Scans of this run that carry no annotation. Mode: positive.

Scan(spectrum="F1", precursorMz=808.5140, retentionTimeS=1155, productMz=np.array([117.087, 133.078, 141.082, 141.157, 144.075, 158.083, 161.110, 177.104, 199.197, 199.216, 215.187, 221.156, 233.172, 237.122, 243.164, 272.180, 293.705, 357.147, 374.196, 475.867, 492.222, 621.398, 682.690, 756.654, 805.497, 805.557, 806.553, 808.513]), height=np.array([7, 17, 7, 21, 9, 8, 8, 7, 7, 7, 7, 7, 6, 7, 13, 12, 7, 7, 7, 7, 6, 8, 6, 7, 6, 10, 14, 100]))

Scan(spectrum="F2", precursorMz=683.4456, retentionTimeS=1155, productMz=np.array([102.062, 131.081, 133.080, 141.157, 149.078, 177.103, 194.121, 205.133, 215.191, 224.110, 228.158, 273.149, 302.149, 305.152, 309.092, 320.087, 353.122, 373.199, 387.220, 396.306, 403.216, 445.256, 488.771, 489.279, 551.333, 639.892, 659.087, 683.448]), height=np.array([12, 13, 21, 14, 12, 26, 13, 20, 15, 12, 16, 13, 14, 12, 12, 12, 13, 16, 16, 13, 13, 14, 13, 14, 12, 12, 15, 100]))

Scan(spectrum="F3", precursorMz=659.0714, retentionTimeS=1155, productMz=np.array([115.068, 117.094, 133.078, 141.157, 176.952, 177.104, 188.095, 189.075, 207.121, 221.109, 231.128, 233.164, 246.041, 257.233, 258.182, 301.192, 315.096, 375.217, 387.210, 475.259, 539.262, 547.306, 563.389, 579.377, 612.358, 621.396, 646.935, 659.067]), height=np.array([32, 41, 36, 29, 30, 57, 23, 23, 23, 24, 23, 33, 26, 51, 24, 29, 26, 24, 23, 35, 23, 27, 24, 29, 24, 22, 24, 100]))

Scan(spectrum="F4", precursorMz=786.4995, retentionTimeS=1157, productMz=np.array([102.063, 114.037, 117.088, 133.079, 139.142, 177.103, 181.189, 194.936, 199.081, 202.074, 205.972, 232.117, 249.156, 255.818, 271.171, 287.181, 319.160, 401.252, 436.341, 476.739, 521.273, 570.840, 681.440, 706.833, 721.990, 737.465, 761.468, 786.504]), height=np.array([6, 6, 7, 24, 7, 9, 6, 8, 6, 6, 6, 6, 8, 6, 6, 6, 7, 6, 6, 6, 7, 6, 6, 6, 6, 7, 8, 100]))

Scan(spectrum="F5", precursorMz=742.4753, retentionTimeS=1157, productMz=np.array([74.892, 133.078, 141.155, 147.094, 157.156, 175.136, 178.106, 228.159, 233.165, 237.808, 243.169, 266.816, 278.172, 294.203, 301.208, 336.196, 349.720, 353.204, 403.202, 403.317, 450.176, 538.177, 605.546, 685.907, 697.783, 701.911, 736.510, 742.475]), height=np.array([6, 21, 7, 8, 6, 6, 6, 6, 9, 6, 7, 7, 6, 12, 6, 6, 6, 6, 6, 6, 6, 7, 7, 6, 6, 6, 6, 100]))

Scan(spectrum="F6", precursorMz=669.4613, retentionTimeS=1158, productMz=np.array([117.088, 124.085, 141.161, 147.101, 155.100, 183.061, 197.064, 199.208, 205.140, 221.130, 248.916, 264.060, 269.760, 311.288, 316.222, 329.183, 361.216, 437.260, 471.685, 477.984, 540.012, 567.874, 622.023, 623.034, 648.955, 655.060, 667.506, 669.460]), height=np.array([13, 9, 23, 18, 10, 10, 10, 21, 14, 11, 11, 12, 10, 15, 11, 12, 10, 9, 10, 10, 9, 13, 100, 15, 10, 15, 12, 96]))

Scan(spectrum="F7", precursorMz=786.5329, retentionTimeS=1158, productMz=np.array([117.088, 124.079, 133.084, 141.163, 158.963, 163.097, 185.196, 199.200, 213.082, 217.134, 232.899, 246.054, 261.946, 290.148, 323.733, 331.204, 374.345, 389.251, 474.322, 514.301, 522.290, 524.339, 532.867, 581.038, 588.783, 695.429, 764.683, 786.539]), height=np.array([39, 24, 22, 13, 16, 14, 14, 20, 14, 14, 13, 22, 13, 14, 18, 19, 13, 13, 14, 15, 14, 13, 13, 14, 13, 13, 14, 100]))

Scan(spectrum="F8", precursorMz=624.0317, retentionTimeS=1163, productMz=np.array([331.953, 393.969, 415.972, 455.984, 475.993, 477.988, 540.004, 558.014, 622.029, 624.035]), height=np.array([2, 4, 2, 2, 4, 5, 13, 3, 100, 2]))

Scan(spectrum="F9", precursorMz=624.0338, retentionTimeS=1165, productMz=np.array([331.953, 393.969, 455.987, 475.993, 477.987, 540.004, 541.008, 558.015, 622.029, 624.031]), height=np.array([3, 4, 3, 3, 6, 14, 2, 5, 100, 3]))

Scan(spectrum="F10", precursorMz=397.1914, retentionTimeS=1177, productMz=np.array([97.978, 115.959, 123.998, 127.992, 131.970, 134.095, 135.952, 136.952, 141.957, 144.008, 157.973, 175.983, 204.991, 220.862, 226.039, 246.916, 247.930, 261.799, 269.932, 270.916, 281.280, 289.940, 295.976, 296.817, 316.977, 332.834, 334.777, 373.964]), height=np.array([10, 100, 10, 19, 11, 17, 16, 11, 17, 11, 12, 11, 10, 28, 11, 13, 21, 11, 14, 12, 11, 11, 18, 11, 29, 11, 11, 27]))

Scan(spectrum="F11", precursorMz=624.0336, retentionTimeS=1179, productMz=np.array([331.952, 393.970, 413.975, 415.970, 455.986, 475.992, 477.987, 540.005, 541.006, 558.014, 622.029, 624.033]), height=np.array([3, 3, 3, 2, 3, 3, 6, 14, 3, 5, 100, 3]))

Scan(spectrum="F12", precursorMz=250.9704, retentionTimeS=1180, productMz=np.array([97.952, 114.964, 115.959, 116.111, 121.028, 125.956, 126.969, 128.871, 132.978, 133.969, 139.996, 144.863, 163.147, 167.916, 184.922, 185.929, 186.931, 187.929, 190.928, 195.048, 203.942, 205.033, 206.887, 207.016, 212.118, 221.915, 225.886, 236.137]), height=np.array([6, 8, 100, 5, 7, 6, 9, 9, 8, 17, 6, 7, 7, 24, 8, 7, 9, 6, 7, 5, 10, 5, 6, 6, 7, 6, 7, 6]))

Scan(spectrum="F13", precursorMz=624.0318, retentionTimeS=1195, productMz=np.array([393.969, 455.985, 475.990, 477.986, 540.005, 558.016, 622.029, 624.032]), height=np.array([3, 3, 3, 5, 12, 4, 100, 2]))

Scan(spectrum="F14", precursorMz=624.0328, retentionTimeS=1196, productMz=np.array([393.969, 455.986, 475.990, 477.988, 540.005, 541.006, 558.014, 622.029, 624.032]), height=np.array([3, 3, 3, 5, 11, 2, 4, 100, 2]))

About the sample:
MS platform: maXis
Study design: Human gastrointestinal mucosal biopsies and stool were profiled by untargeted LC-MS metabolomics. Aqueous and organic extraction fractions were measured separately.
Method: aqueous extract, maXis
Run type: blank
Project: Human dataset
Keywords: Human, Gastrointestinal tract
Accession: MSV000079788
